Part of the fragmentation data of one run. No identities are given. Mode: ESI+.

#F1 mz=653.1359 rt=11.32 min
      m/z        RA
-------------------
   81.033         5
   87.045        21
   99.081        18
  108.087        54
  115.076        18
  117.092        49
  137.108        27
  157.121        25
  166.128        11
  175.134        33
  186.124         5
  195.148         9
  233.175        15
  313.196         5
  331.209         7
  337.105       100
  338.108        18
  389.253        20
  429.287         5
  445.280         5
  447.293        29
  448.295         6
  487.331         6
  505.335        19
  563.381        19
  564.384         6
  621.417        16
  622.424         6

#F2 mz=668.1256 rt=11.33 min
      m/z        RA
-------------------
  117.092        10
  157.105         4
  175.134         5
  186.125         6
  313.198         6
  331.210         5
  351.226         5
  371.241         4
  380.248         9
  389.251        13
  409.269        12
  409.769         5
  438.289        13
  438.791         6
  447.293        15
  448.296         4
  467.310        10
  467.810         5
  496.332        11
  496.834         5
  505.335        14
  506.339         4
  525.353         7
  554.374         5
  563.378        13
  621.421        14
  622.423         5
  668.127       100

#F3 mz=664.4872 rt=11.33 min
      m/z        RA
-------------------
   99.082        24
  117.092        65
  157.122        28
  175.134        50
  186.125        35
  233.176        31
  313.200        37
  351.226        35
  371.242        25
  380.248        49
  380.750        23
  389.252        82
  409.267        56
  409.770        31
  438.290        70
  438.791        36
  447.294       100
  448.297        29
  467.310        67
  467.814        36
  496.331        58
  496.835        25
  505.335        94
  525.353        36
  554.373        25
  563.378        77
  621.419        89
  622.423        27

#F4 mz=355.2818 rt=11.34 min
      m/z        RA
-------------------
  105.036        13
  115.964         9
  267.014         5
  355.282       100

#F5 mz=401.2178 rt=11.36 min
      m/z        RA
-------------------
  115.965        12
  116.972         6
  133.979         7
  147.119        24
  191.144        16
  208.040        13
  210.034         6
  230.060         8
  246.089         5
  248.071        25
  250.061        11
  264.103        25
  266.088         5
  271.109        19
  278.079         5
  291.080         8
  325.146         7
  328.036         9
  329.044         5
  344.668        13
  345.166        11
  345.658         9
  352.679       100
  353.182        35
  353.678        47
  354.182        13
  354.676        12
  399.309        57

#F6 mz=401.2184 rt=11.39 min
      m/z        RA
-------------------
  105.034        13
  115.964        16
  116.972        18
  133.973         8
  147.119        19
  148.122         7
  163.077        11
  191.144        32
  208.041        19
  210.036         8
  248.071        31
  250.060        12
  262.050         8
  264.104        39
  266.101        18
  271.111        16
  278.078         7
  291.077        15
  297.117         8
  298.116         7
  328.039         7
  344.663        15
  345.166         9
  352.679       100
  353.182        44
  353.679        41
  354.181        20
  399.308        98

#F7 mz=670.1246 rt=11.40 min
      m/z        RA
-------------------
  667.457        84
  667.792       100
  668.126        64
  668.460        26

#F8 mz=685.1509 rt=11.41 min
      m/z        RA
-------------------
  115.076        93
  117.092        49
  174.073        50
  175.134        37
  186.124        33
  203.094        38
  232.114        34
  233.174        29
  261.136        35
  313.198        37
  380.245        31
  387.234        40
  389.253        32
  409.271        47
  438.291        53
  445.273        45
  447.296       100
  467.309        58
  496.331        28
  503.325        38
  505.335        64
  561.355        35
  563.374        47
  619.398        31
  621.415        50
  622.423        27
  677.444        32
  679.461        68

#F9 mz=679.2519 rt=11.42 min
      m/z        RA
-------------------
  117.093         5
  337.105        46
  338.107         9
  365.137       100
  366.140        21
  367.140         4
  447.292         4
  495.264         5
  503.317         4
  676.786        15
  677.124        20
  677.456        11

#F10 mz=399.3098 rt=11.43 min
      m/z        RA
-------------------
  115.965        11
  116.970         5
  117.960         6
  119.086         6
  133.976         5
  147.119         5
  352.681         4
  353.184         6
  379.321         4
  397.332         5
  399.308       100

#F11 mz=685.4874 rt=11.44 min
      m/z        RA
-------------------
   99.081        42
  115.075        52
  117.091        77
  157.105        40
  157.122        49
  175.134        55
  233.177        39
  313.197        39
  380.247        50
  387.234        40
  389.253        66
  409.272        73
  438.289        80
  438.795        39
  445.281        48
  447.294       100
  467.310        65
  467.814        38
  496.325        44
  505.335        76
  525.348        47
  554.378        42
  563.378        67
  619.407        48
  621.413        72
  677.452        48
  679.463        95
  680.464        44

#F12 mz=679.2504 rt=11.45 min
      m/z        RA
-------------------
  115.075         4
  117.092         7
  337.106        46
  338.108         5
  365.137       100
  366.140        22
  380.250         4
  445.280         6
  447.293         4
  467.308         5
  621.422         4
  676.787        20
  677.126        24
  677.457        14

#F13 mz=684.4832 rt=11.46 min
      m/z        RA
-------------------
  115.076        40
  117.092        71
  175.134        64
  186.125        43
  233.175        28
  313.198        26
  351.224        32
  371.240        33
  380.248        46
  389.254        84
  409.268        68
  409.770        26
  438.291        68
  438.795        27
  445.276        33
  447.293        84
  466.297        31
  467.311        54
  467.810        27
  496.328        62
  503.323        43
  505.335       100
  506.340        28
  554.373        26
  561.365        32
  563.378        57
  621.419        75
  679.459        84

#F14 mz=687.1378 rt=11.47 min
      m/z        RA
-------------------
   99.082         4
  115.076         4
  117.092         7
  157.104         4
  175.133         5
  186.125         4
  351.228         5
  380.248         7
  389.251        10
  409.268         7
  409.770         5
  437.281         4
  438.289         9
  438.793         4
  447.295         9
  467.310         9
  467.812         5
  496.330         9
  496.830         4
  505.336         9
  525.351         3
  563.379         8
  621.420         6
  622.419         4
  679.462        10
  680.463         5
  685.439         5
  687.137       100

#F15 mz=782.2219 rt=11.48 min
      m/z        RA
-------------------
   99.081        42
  117.092        74
  157.124        47
  175.133        75
  186.124        59
  215.146        32
  371.240        27
  380.246        41
  389.253        54
  409.265        55
  409.770        30
  438.290        81
  438.790        33
  447.292        56
  467.310       100
  467.809        52
  496.331        90
  496.834        58
  505.336        67
  525.354        44
  525.852        45
  554.374        62
  554.872        27
  563.375        51
  583.393        46
  621.418        70
  679.458        65
  737.500        55

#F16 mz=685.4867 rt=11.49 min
      m/z        RA
-------------------
  115.076        34
  117.091        72
  157.103        29
  157.122        30
  175.133        54
  186.124        30
  233.175        30
  331.210        29
  351.222        25
  371.243        29
  380.249        52
  389.253        70
  409.266        50
  409.768        32
  438.288        65
  438.792        27
  447.292        82
  467.310        77
  467.811        29
  496.332        53
  496.836        38
  505.335        70
  525.351        45
  563.375        73
  564.378        24
  621.419        85
  679.458       100
  680.464        33

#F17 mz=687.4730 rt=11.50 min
      m/z        RA
-------------------
  115.077         5
  117.091         7
  175.133         7
  186.125         4
  313.198         6
  351.226         7
  371.240         5
  380.244         8
  389.248        10
  409.266        14
  409.771         5
  438.289        13
  438.790         6
  447.292        16
  467.310        11
  467.813         6
  496.330         9
  496.829         6
  505.334        13
  506.338         5
  525.351         7
  554.372         5
  563.375         8
  621.419        12
  679.460        14
  680.463         6
  685.433         4
  687.472       100

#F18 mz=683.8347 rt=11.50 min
      m/z        RA
-------------------
  117.091        71
  157.104        26
  175.134        54
  186.125        33
  233.177        27
  351.226        26
  365.136        33
  366.139        32
  380.246        47
  389.250        64
  409.266        66
  409.769        34
  438.288        72
  438.792        40
  447.293       100
  448.298        27
  467.309        76
  467.811        32
  496.327        60
  496.831        29
  505.334        78
  525.350        37
  525.852        27
  563.376        62
  621.417        65
  622.421        33
  679.460        84
  680.465        33

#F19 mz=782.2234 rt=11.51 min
      m/z        RA
-------------------
   99.082        30
  117.091        79
  157.105        33
  157.123        58
  175.133        67
  186.124        36
  233.175        54
  380.246        38
  389.251        61
  409.269        83
  438.290       100
  438.788        40
  447.293        59
  467.310        67
  467.810        54
  496.334        94
  496.830        35
  505.335        55
  525.351        55
  525.857        35
  554.372        57
  563.376        57
  583.393        31
  583.893        32
  612.416        33
  621.416        69
  679.463        59
  737.502        51

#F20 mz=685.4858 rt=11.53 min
      m/z        RA
-------------------
  117.092        61
  175.133        43
  186.124        40
  215.146        28
  233.175        30
  313.200        32
  331.209        27
  371.240        27
  380.246        56
  389.253        84
  409.268        72
  409.770        30
  438.288        85
  438.793        35
  447.293       100
  448.297        29
  467.310        83
  467.809        32
  496.331        64
  496.832        31
  505.334        90
  525.351        48
  554.377        26
  563.378        83
  621.418        75
  622.422        26
  679.462        81
  680.464        38

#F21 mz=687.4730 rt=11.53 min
      m/z        RA
-------------------
  117.091         7
  175.133         5
  186.125         4
  313.201         4
  331.209         4
  351.224         5
  371.243         4
  380.247         7
  380.748         4
  389.252         9
  409.269        11
  409.768         5
  438.290        10
  438.791         6
  447.292        13
  467.309        12
  467.811         6
  496.330         9
  496.831         4
  505.336        10
  525.351         7
  525.857         4
  554.371         5
  563.377         9
  621.417        11
  679.460        13
  680.463         4
  687.473       100

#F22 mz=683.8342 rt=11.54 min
      m/z        RA
-------------------
  115.076        28
  117.091        59
  157.104        26
  175.134        56
  186.125        41
  233.176        37
  313.199        28
  351.226        34
  371.241        26
  380.246        56
  389.251        79
  409.269        75
  438.289        83
  438.790        45
  447.293        92
  467.309        70
  467.810        33
  496.330        59
  496.834        29
  505.337        78
  525.354        37
  525.854        30
  554.375        32
  563.377        73
  621.419        73
  622.425        30
  679.462       100
  680.462        35

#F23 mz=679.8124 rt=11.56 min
      m/z        RA
-------------------
  117.092        25
  157.123         9
  175.133        21
  186.125         9
  233.176        13
  313.200         8
  331.212         8
  337.106        44
  338.110        10
  365.136       100
  366.139        24
  380.245        10
  389.254        21
  409.269        21
  409.772        10
  438.291        23
  438.791        12
  447.294        28
  467.310        19
  467.811         9
  496.332        18
  505.335        27
  525.356         9
  563.379        17
  621.419        21
  676.789         9
  677.124         9
  677.451         8

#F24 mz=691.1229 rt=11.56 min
      m/z        RA
-------------------
  174.073         4
  621.418         4
  679.457         5
  687.139        15
  687.474       100
  687.808        86
  688.142        44
  688.479        13

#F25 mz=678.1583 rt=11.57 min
      m/z        RA
-------------------
  117.092        19
  157.105         9
  157.120         8
  175.133        12
  186.125         7
  233.174         8
  313.199         7
  337.105        41
  338.110         8
  351.223         7
  365.137       100
  366.141        19
  371.239         7
  380.246        13
  389.252        15
  409.266        20
  409.769         6
  438.292        16
  438.788         7
  447.293        22
  467.311        15
  467.811         6
  496.334         9
  496.836         6
  505.334        17
  525.352         7
  563.374        13
  621.419        10

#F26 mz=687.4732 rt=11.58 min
      m/z        RA
-------------------
  117.092         7
  157.105         4
  175.134         5
  186.124         4
  313.199         4
  351.225         4
  371.240         3
  380.246         7
  389.251         9
  409.267        10
  409.768         4
  438.290        12
  438.791         5
  447.293        10
  467.310         9
  467.811         6
  496.329         9
  496.834         4
  505.334        11
  525.351         6
  554.372         4
  563.375         9
  564.379         4
  621.419         9
  622.421         4
  679.459        11
  680.465         4
  687.473       100

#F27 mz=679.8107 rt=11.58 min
      m/z        RA
-------------------
   99.082         9
  108.087        11
  115.076        10
  117.091        29
  157.122        13
  175.133        24
  186.124        12
  233.175        14
  337.105        47
  338.106        10
  365.136       100
  366.140        19
  380.246        20
  389.251        31
  409.269        25
  438.288        30
  438.791        13
  447.293        40
  467.309        21
  496.333        21
  496.834        10
  505.335        31
  506.338        10
  525.351        17
  525.855         9
  554.375        11
  563.376        25
  621.420        27

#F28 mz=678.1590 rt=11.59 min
      m/z        RA
-------------------
  117.091        19
  157.105         7
  157.123        10
  175.134        14
  186.124         7
  233.175        10
  313.201        11
  331.208         7
  337.105        47
  338.111         8
  365.136       100
  366.140        16
  371.239         8
  380.247        16
  389.251        20
  409.266        17
  409.771         7
  438.288        18
  438.794         9
  447.292        27
  467.310        17
  467.813        11
  496.331        17
  496.831         9
  505.334        16
  525.353        13
  563.378        13
  621.417        12

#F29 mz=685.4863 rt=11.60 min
      m/z        RA
-------------------
  117.091        59
  175.133        45
  186.126        30
  233.175        25
  313.199        25
  331.208        24
  351.226        27
  371.242        28
  380.247        48
  389.252        68
  409.266        67
  409.768        32
  438.288        68
  438.791        34
  447.293       100
  448.294        22
  467.311        61
  467.810        33
  496.329        50
  496.829        33
  505.334        80
  525.351        42
  554.373        29
  563.377        68
  621.419        77
  622.420        27
  679.460        88
  680.464        33

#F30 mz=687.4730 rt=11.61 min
      m/z        RA
-------------------
  117.091         7
  175.133         5
  186.124         4
  313.198         4
  351.225         4
  371.240         3
  380.247         7
  389.250         9
  409.267        10
  409.768         4
  438.289        11
  438.790         5
  447.293        12
  467.308        11
  467.812         5
  496.330         8
  496.832         4
  505.334        10
  525.349         6
  525.853         3
  554.374         4
  563.377         8
  564.378         3
  621.417        10
  622.421         3
  679.461        11
  680.462         4
  687.472       100

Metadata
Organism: Homo sapiens
Instrument: maXis
Preparation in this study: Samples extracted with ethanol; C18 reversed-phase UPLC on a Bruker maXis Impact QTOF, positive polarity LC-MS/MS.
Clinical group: healthy late preterm infant
Method: C18 RP-UPLC maXis Impact positive mode
Material: oral cavity swab
